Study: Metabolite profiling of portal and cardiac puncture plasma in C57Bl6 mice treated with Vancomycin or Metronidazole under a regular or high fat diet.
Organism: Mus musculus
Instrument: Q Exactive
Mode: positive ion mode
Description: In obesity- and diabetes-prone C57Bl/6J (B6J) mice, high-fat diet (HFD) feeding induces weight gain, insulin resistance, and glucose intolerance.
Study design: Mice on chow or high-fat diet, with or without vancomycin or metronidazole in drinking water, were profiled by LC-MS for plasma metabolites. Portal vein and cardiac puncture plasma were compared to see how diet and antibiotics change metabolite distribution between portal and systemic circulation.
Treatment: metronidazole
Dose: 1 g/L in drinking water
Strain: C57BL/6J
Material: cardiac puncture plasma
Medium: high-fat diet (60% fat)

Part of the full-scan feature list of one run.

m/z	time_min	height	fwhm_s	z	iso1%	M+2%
174.050	2.00	5.6e5	11	-	-	-
140.106	2.00	4.4e5	11	-	-	-
334.073	2.00	2.1e5	6	-	-	-
113.034	2.00	2.1e5	4	-	-	-
251.183	2.00	2.0e5	14	-	-	-
114.029	2.00	1.9e5	12	-	-	-
240.151	2.00	1.9e5	11	-	-	-
717.055	2.00	7.1e5	8	-	-	-
338.047	2.00	1.3e6	9	-	-	-
393.048	2.00	2.9e5	9	-	-	-
713.060	2.01	1.5e6	8	1	9	-
340.045	2.01	1.0e6	8	-	-	-
444.054	2.01	8.9e5	9	-	-	-
448.048	2.01	5.6e5	9	-	-	-
179.039	2.01	4.2e5	8	-	-	-
177.042	2.01	4.0e5	8	-	-	-
283.048	2.01	3.1e5	7	-	-	-
450.045	2.01	2.6e5	9	-	-	-
503.048	2.01	2.4e5	6	-	-	-
389.054	2.01	1.8e5	6	-	-	-
495.060	2.01	1.8e5	9	-	-	-
499.054	2.01	6.1e5	9	-	-	-
497.057	2.01	5.0e5	8	-	-	-
391.051	2.01	3.6e5	8	-	-	-
707.069	2.01	1.7e5	8	-	-	-
711.063	2.02	1.2e6	9	-	-	-
715.058	2.02	1.2e6	8	-	-	-
709.066	2.02	6.6e5	9	-	-	-
336.050	2.02	6.2e5	10	-	-	-
501.051	2.02	4.9e5	8	-	-	-
285.045	2.02	4.5e5	9	-	-	-
719.052	2.02	3.3e5	8	-	-	-
442.056	2.02	3.1e5	9	-	-	-
74.096	2.03	2.5e6	10	1	5	-
446.051	2.03	8.7e5	9	-	-	-
300.199	2.03	6.0e5	18	-	-	-
287.042	2.03	2.8e5	7	-	-	-
196.125	2.03	2.7e5	18	-	-	-
256.174	2.03	5.2e5	17	-	-	-
460.266	2.03	4.8e5	12	1	34	-
342.042	2.03	4.2e5	10	-	-	-
276.128	2.03	2.2e5	11	-	-	-
369.349	2.04	1.9e6	14	1	27	-
102.127	2.04	5.1e5	11	1	9	-
223.987	2.05	2.6e5	15	-	-	-
318.225	2.05	1.8e5	9	-	-	-
184.985	2.05	3.6e5	12	-	-	-
232.153	2.06	8.9e5	8	-	-	-
85.039	2.06	2.3e5	19	-	-	-
690.612	2.06	1.8e5	14	1	52	-
130.060	2.06	5.0e5	21	-	-	-
350.251	2.07	2.2e5	11	-	-	-
250.986	2.13	3.1e5	16	-	-	-
144.981	2.15	3.3e5	1	-	-	-
144.981	2.18	4.4e5	1	-	-	-
146.979	2.18	2.7e5	1	-	-	-
289.162	2.23	3.3e5	8	-	-	-
144.981	2.23	7.7e5	1	-	-	-
146.979	2.23	4.4e5	1	-	-	-
271.152	2.24	1.3e6	6	1	15	-
225.998	2.24	7.3e5	6	1	10	9
158.153	2.25	1.9e5	8	-	-	-
306.189	2.25	1.7e5	8	-	-	-
333.188	2.26	4.2e5	6	1	18	-
201.231	2.26	1.7e5	24	-	-	-
337.239	2.27	1.7e5	4	-	-	-
371.121	2.27	3.0e5	4	-	-	-
313.160	2.28	1.3e6	4	1	16	-
372.125	2.28	6.5e5	7	-	-	-
336.235	2.28	8.6e5	5	-	-	-
112.075	2.29	2.6e5	8	-	-	-
220.117	2.29	9.9e5	8	1	9	-
149.059	2.29	2.2e5	5	-	-	-
237.147	2.29	2.1e5	4	-	-	-
203.090	2.29	1.3e6	5	1	11	-
380.334	2.29	3.6e5	2	-	-	-
266.137	2.29	2.1e5	5	-	-	-
234.132	2.30	7.5e5	3	1	8	-
123.080	2.30	2.3e6	3	1	10	-
173.080	2.30	1.2e6	2	1	11	-
277.162	2.30	9.5e5	2	1	17	-
155.069	2.30	8.4e5	3	1	10	-
225.111	2.30	7.0e5	3	1	13	-
137.059	2.30	6.7e5	2	1	10	-
159.064	2.30	5.1e5	3	-	-	-
95.085	2.30	3.7e5	4	-	-	-
489.206	2.30	3.4e5	3	-	-	-
373.137	2.30	2.9e5	2	-	-	-
172.169	2.30	2.9e5	2	-	-	-
141.054	2.30	2.7e5	3	-	-	-
150.090	2.30	2.6e5	2	-	-	-
205.106	2.30	2.1e5	3	-	-	-
181.085	2.30	2.0e5	4	-	-	-
195.075	2.30	1.9e5	8	-	-	-
151.074	2.31	2.4e6	3	1	10	-
241.142	2.31	2.3e6	3	1	15	-
211.168	2.31	1.6e6	2	1	10	-
315.131	2.31	1.5e6	3	1	17	-
173.116	2.31	1.3e6	2	1	10	-
193.158	2.31	1.2e6	2	1	14	-
273.252	2.31	8.0e5	2	1	19	-
256.225	2.31	7.9e5	2	1	17	-
261.131	2.31	4.6e5	3	1	17	-
137.095	2.31	4.2e5	3	-	-	-
167.106	2.31	3.6e5	3	-	-	-
258.204	2.31	3.2e5	2	-	-	-
127.075	2.31	2.6e5	2	-	-	-
190.143	2.31	2.5e5	2	-	-	-
211.132	2.31	2.3e5	7	-	-	-
154.085	2.31	2.0e5	3	-	-	-
181.121	2.31	2.0e5	3	-	-	-
109.101	2.31	1.9e5	2	-	-	-
243.121	2.31	2.3e6	3	1	14	5
141.090	2.31	1.1e6	5	1	9	-
155.106	2.31	9.4e5	3	1	11	-
166.085	2.31	7.7e5	2	-	-	-
175.147	2.31	6.2e5	2	1	10	-
197.153	2.31	4.4e5	2	-	-	-
540.231	2.31	3.7e5	2	1	34	-
265.080	2.31	3.4e5	2	-	-	-
209.116	2.31	3.2e5	4	-	-	-
392.171	2.31	3.1e5	2	-	-	-
559.170	2.31	2.9e5	2	1	25	-
191.127	2.31	2.8e5	3	-	-	-
278.158	2.31	2.6e5	3	-	-	-
345.142	2.31	2.5e5	3	-	-	-
250.176	2.31	2.5e5	2	-	-	-
326.303	2.31	2.5e5	2	-	-	-
391.147	2.31	2.4e5	3	-	-	-
185.030	2.31	2.3e5	10	-	-	-
113.059	2.31	2.2e5	3	-	-	-
611.245	2.31	2.1e5	3	1	33	-
240.194	2.31	2.0e5	2	-	-	-
254.210	2.31	1.9e5	2	-	-	-
163.074	2.31	1.9e5	3	-	-	-
386.225	2.31	1.9e5	2	-	-	-
348.181	2.31	1.8e5	2	-	-	-
263.147	2.32	2.6e6	3	1	12	3
153.090	2.32	1.1e6	2	1	12	-
131.106	2.32	4.4e5	3	-	-	-
179.142	2.32	3.9e5	2	-	-	-
645.286	2.32	3.9e5	2	1	40	-
87.080	2.32	3.7e5	3	-	-	-
105.090	2.32	3.7e5	3	-	-	-
300.287	2.32	2.9e5	2	-	-	-
81.069	2.32	2.7e5	3	-	-	-
73.064	2.32	2.6e5	3	-	-	-
328.318	2.32	2.6e5	2	-	-	-
466.407	2.32	2.1e5	2	-	-	-
152.070	2.32	2.0e5	5	-	-	-
161.131	2.32	2.0e5	2	-	-	-
363.152	2.32	1.9e5	2	-	-	-
285.129	2.32	1.3e6	2	1	15	-
246.058	2.32	1.0e6	2	-	-	-
248.147	2.32	8.3e5	7	-	-	-
224.184	2.32	7.7e5	3	-	-	-
363.217	2.32	5.8e5	11	-	-	-
217.161	2.32	5.0e5	4	-	-	-
438.376	2.32	5.0e5	3	1	30	-
394.223	2.32	4.7e5	2	-	-	-
452.391	2.32	4.1e5	3	1	27	-
303.178	2.32	2.4e5	3	-	-	-
224.090	2.32	2.0e5	3	-	-	-
331.126	2.32	1.9e5	3	-	-	-
613.261	2.32	1.9e5	2	-	-	-
195.101	2.33	1.1e6	5	1	14	-
200.163	2.33	1.0e6	3	1	14	-
177.090	2.33	8.3e5	6	-	-	-
279.091	2.33	7.0e5	2	1	21	-
189.063	2.33	4.3e5	4	-	-	-
346.146	2.33	2.3e5	2	-	-	-
210.111	2.33	1.8e5	6	-	-	-
615.427	2.33	2.8e6	4	1	39	8
230.174	2.33	5.9e5	2	-	-	-
377.168	2.33	3.8e5	3	1	29	-
232.068	2.33	1.2e6	4	-	-	-
253.052	2.33	1.1e6	4	1	10	-
308.204	2.33	7.3e5	5	1	13	-
212.163	2.33	6.5e5	2	-	-	-
370.059	2.33	4.3e5	2	-	-	-
182.019	2.33	4.0e5	3	-	-	-
232.124	2.34	3.1e5	9	-	-	-
424.360	2.34	4.2e5	4	1	27	-
200.042	2.34	2.1e5	3	-	-	-
139.075	2.35	6.3e5	3	-	-	-
276.179	2.35	5.9e5	6	-	-	-
249.031	2.35	4.9e5	3	1	15	-
145.060	2.35	3.8e5	4	-	-	-
275.080	2.35	3.2e5	5	-	-	-
186.148	2.35	4.0e5	11	-	-	-
244.225	2.35	3.3e5	2	-	-	-
276.128	2.35	3.0e5	5	-	-	-
159.101	2.35	1.9e5	4	-	-	-
203.076	2.36	1.1e6	7	1	8	-
74.096	2.36	9.0e5	61	-	-	-
188.073	2.36	2.1e5	5	1	21	-
325.037	2.36	1.8e5	4	-	-	-
342.064	2.36	1.4e6	4	1	12	4
198.148	2.36	6.0e5	4	-	-	-
191.106	2.36	5.2e5	4	1	20	-
269.184	2.36	3.6e5	22	-	-	-
425.306	2.36	2.3e5	5	-	-	-
353.245	2.37	1.9e5	5	-	-	-
242.210	2.37	6.8e5	4	1	14	-
212.091	2.37	3.4e5	7	-	-	-
219.173	2.37	1.9e5	11	-	-	-
216.158	2.38	6.2e5	5	-	-	-
361.137	2.38	1.1e6	11	1	22	-
424.303	2.38	7.5e5	5	-	-	-
302.230	2.38	5.5e5	4	1	20	-
242.173	2.38	3.3e5	4	-	-	-
286.210	2.38	3.0e5	20	-	-	-
389.266	2.38	2.7e5	5	1	29	-
160.071	2.38	2.1e5	6	-	-	-
149.026	2.39	7.6e5	6	-	-	-
171.050	2.39	3.3e5	7	-	-	-
407.276	2.39	2.7e5	6	-	-	-
240.158	2.40	2.1e5	11	-	-	-
184.132	2.41	4.1e5	7	-	-	-
202.143	2.41	3.5e5	10	-	-	-
109.101	2.41	2.2e5	7	-	-	-
171.148	2.42	6.8e5	122	-	-	-
219.021	2.42	1.8e5	5	-	-	-
288.215	2.43	7.4e5	6	1	17	-
137.070	2.44	2.1e5	5	-	-	-
287.184	2.44	1.8e5	10	-	-	-
391.281	2.46	2.2e6	8	1	25	4
132.101	2.46	2.0e6	5	-	-	-
431.274	2.46	2.5e5	6	1	37	-
355.260	2.46	5.1e5	8	1	26	-
682.121	2.47	2.5e5	8	-	-	-
373.271	2.47	1.6e6	8	1	27	5
123.055	2.47	2.3e5	9	-	-	-
170.117	2.48	1.0e6	11	-	-	-
132.101	2.49	2.1e6	2	-	-	-
216.194	2.49	1.2e6	6	1	13	-
683.127	2.49	2.0e5	6	-	-	-
274.199	2.49	6.6e5	8	-	-	-
188.127	2.49	5.1e5	11	-	-	-
158.117	2.50	2.4e5	9	-	-	-
174.086	2.50	2.6e5	11	-	-	-
347.157	2.50	1.9e5	12	1	25	-
258.058	2.52	2.6e6	7	1	11	-
127.049	2.55	1.4e6	8	-	-	-
86.096	2.55	5.0e5	17	-	-	-
132.101	2.55	2.0e6	2	-	-	-
285.045	2.55	2.1e5	55	-	-	-
171.075	2.55	9.6e5	15	-	-	-
172.063	2.55	8.2e5	2	-	-	-
251.183	2.56	5.8e5	13	1	14	-
461.855	2.56	1.7e5	10	-	-	-
463.853	2.57	1.7e5	10	-	-	-
172.063	2.57	1.3e6	3	-	-	-
177.090	2.57	8.3e5	8	-	-	-
172.059	2.57	5.0e5	7	-	-	-
332.252	2.57	4.4e5	18	1	23	-
157.035	2.57	2.5e5	13	-	-	-
344.204	2.57	2.0e5	2	-	-	-
177.042	2.57	1.7e5	54	-	-	-
288.198	2.58	1.2e6	16	1	13	-
156.101	2.58	1.1e6	18	-	-	-
131.533	2.58	2.0e5	7	-	-	-
127.049	2.59	1.5e6	4	-	-	-
223.025	2.59	6.6e5	18	-	-	-
235.168	2.59	5.8e5	14	1	23	-
132.101	2.59	2.2e6	4	1	7	-
247.053	2.59	9.7e5	8	-	-	-
711.063	2.59	5.4e5	55	1	7	-
129.054	2.59	1.8e5	5	-	-	-
174.074	2.60	1.3e6	11	-	-	-
172.081	2.60	7.2e5	10	-	-	-
142.097	2.60	2.6e5	2	-	-	-
334.073	2.60	2.2e5	6	-	-	-
114.029	2.61	4.8e5	13	-	-	-
288.079	2.61	2.0e5	7	-	-	-
497.057	2.61	2.4e5	42	-	-	-
174.071	2.61	1.9e5	9	-	-	-
299.146	2.61	1.0e6	14	-	-	-
444.054	2.61	3.8e5	54	-	-	-
295.045	2.61	2.6e5	14	-	-	-
260.184	2.61	2.2e5	12	-	-	-
151.005	2.62	7.7e5	17	-	-	-
250.986	2.62	3.5e5	53	-	-	-
158.091	2.62	1.2e6	11	-	-	-
448.048	2.62	2.7e5	54	-	-	-
319.126	2.62	2.6e5	16	-	-	-
370.352	2.62	2.5e5	9	-	-	-
173.068	2.63	2.6e6	11	-	-	-
446.051	2.63	4.1e5	54	-	-	-
135.101	2.63	4.0e5	81	-	-	-
82.052	2.63	2.6e5	6	-	-	-
129.048	2.63	2.5e5	9	-	-	-
349.234	2.63	2.3e5	8	-	-	-
135.080	2.64	7.3e5	17	-	-	-
300.150	2.64	2.0e5	11	-	-	-
165.075	2.65	6.7e5	14	-	-	-
193.142	2.65	9.5e5	14	-	-	-
228.158	2.65	3.1e5	12	-	-	-
132.101	2.66	1.4e6	4	-	-	-
186.086	2.66	7.6e5	11	-	-	-
117.090	2.66	1.9e5	14	-	-	-
142.097	2.67	3.5e5	11	-	-	-
784.658	2.68	2.3e5	11	-	-	-
194.080	2.69	4.8e5	11	-	-	-
499.054	2.69	2.7e5	54	-	-	-
390.245	2.69	9.6e5	15	1	21	-
713.060	2.69	7.1e5	54	-	-	-
273.096	2.69	5.4e5	15	-	-	-
715.057	2.69	4.9e5	54	-	-	-
200.127	2.69	4.1e5	13	-	-	-
156.076	2.69	3.9e5	12	1	8	-
82.052	2.69	2.4e5	2	-	-	-
189.061	2.69	2.3e5	27	-	-	-
355.209	2.69	2.2e5	16	-	-	-
129.054	2.69	2.1e5	4	-	-	-
172.064	2.70	1.6e6	3	-	-	-
501.051	2.70	1.9e5	55	-	-	-
197.189	2.70	2.5e5	11	-	-	-
190.125	2.70	1.9e5	9	-	-	-
235.089	2.71	2.7e5	15	-	-	-
179.178	2.71	1.8e5	15	-	-	-
244.062	2.72	1.9e5	55	-	-	-
174.111	2.72	5.2e5	15	1	13	-
219.075	2.74	2.7e5	17	-	-	-
262.091	2.74	1.9e5	14	-	-	-
301.002	2.74	1.7e5	5	-	-	-
234.086	2.74	1.9e6	16	-	-	-
260.076	2.74	4.6e5	15	-	-	-
717.054	2.74	3.1e5	54	-	-	-
342.042	2.74	2.1e5	39	-	-	-
268.046	2.75	2.1e5	14	-	-	-
144.981	2.76	3.9e5	1	-	-	-
146.980	2.76	2.5e5	1	-	-	-
186.065	2.76	1.9e5	14	-	-	-
259.187	2.78	3.6e5	11	1	17	-
709.066	2.78	3.0e5	54	-	-	-
130.064	2.78	1.8e5	12	-	-	-
233.090	2.79	5.7e5	12	-	-	-
128.053	2.79	5.2e5	19	-	-	-
292.163	2.79	2.1e5	12	-	-	-
74.060	2.79	4.0e5	10	-	-	-
113.034	2.81	1.4e6	12	-	-	-
186.111	2.81	2.2e5	14	-	-	-
243.096	2.83	8.0e5	21	-	-	-
131.044	2.83	2.7e5	18	-	-	-
294.138	2.83	9.2e5	18	-	-	-
249.081	2.83	8.9e5	18	-	-	-
175.053	2.83	3.0e5	17	-	-	-
237.168	2.83	2.9e5	18	1	17	-
229.096	2.83	2.1e5	14	-	-	-
263.104	2.83	3.9e5	15	-	-	-
201.101	2.84	2.4e5	14	-	-	-
205.096	2.84	1.9e5	14	-	-	-
248.109	2.86	5.1e5	15	-	-	-
218.059	2.86	4.2e5	18	-	-	-
700.565	2.86	2.5e5	15	1	49	-
157.023	2.86	2.1e5	16	-	-	-
181.052	2.87	1.0e6	19	-	-	-
165.111	2.92	3.4e5	15	-	-	-
172.096	2.92	2.7e5	12	-	-	-
158.080	2.94	1.8e5	14	-	-	-
137.070	2.95	3.2e5	10	-	-	-
76.272	2.96	3.3e5	11	-	-	-
221.120	2.97	6.2e5	19	-	-	-
144.981	2.97	3.0e5	1	-	-	-
337.173	2.97	2.9e5	18	-	-	-
369.185	2.97	2.2e5	20	-	-	-
146.979	2.97	2.0e5	1	-	-	-
117.054	2.98	9.2e5	20	1	7	-
81.033	2.98	4.7e5	21	-	-	-
404.261	2.98	1.1e6	19	-	-	-
99.043	2.98	5.2e5	21	-	-	-
179.127	2.98	3.9e5	18	-	-	-
405.265	3.00	2.4e5	19	1	22	-
262.036	3.01	1.8e5	11	-	-	-
97.039	3.03	4.1e5	14	-	-	-
76.272	3.05	3.6e5	3	-	-	-
111.055	3.05	3.0e5	2	-	-	-
174.050	3.06	2.1e6	2	-	-	-
114.037	3.06	5.8e5	13	-	-	-
340.044	3.06	4.6e5	54	-	-	-
91.021	3.06	1.8e5	10	-	-	-
156.065	3.06	1.8e5	17	-	-	-
347.121	3.08	1.5e6	17	-	-	-
355.260	3.08	8.1e5	18	-	-	-
338.047	3.08	5.4e5	55	-	-	-
374.274	3.08	2.9e5	19	-	-	-
143.044	3.08	2.0e5	15	-	-	-
431.274	3.08	1.7e5	19	-	-	-
427.322	3.10	1.2e6	19	-	-	-
373.271	3.10	1.1e6	18	-	-	-
336.050	3.10	2.9e5	55	-	-	-
229.080	3.11	1.8e5	19	-	-	-
203.076	3.11	5.6e5	15	-	-	-
246.078	3.11	3.3e5	20	-	-	-
230.137	3.12	7.6e5	11	-	-	-
114.037	3.12	5.9e5	7	-	-	-
144.981	3.12	3.3e5	1	-	-	-
133.049	3.12	2.8e5	20	-	-	-
356.264	3.12	2.2e5	17	-	-	-
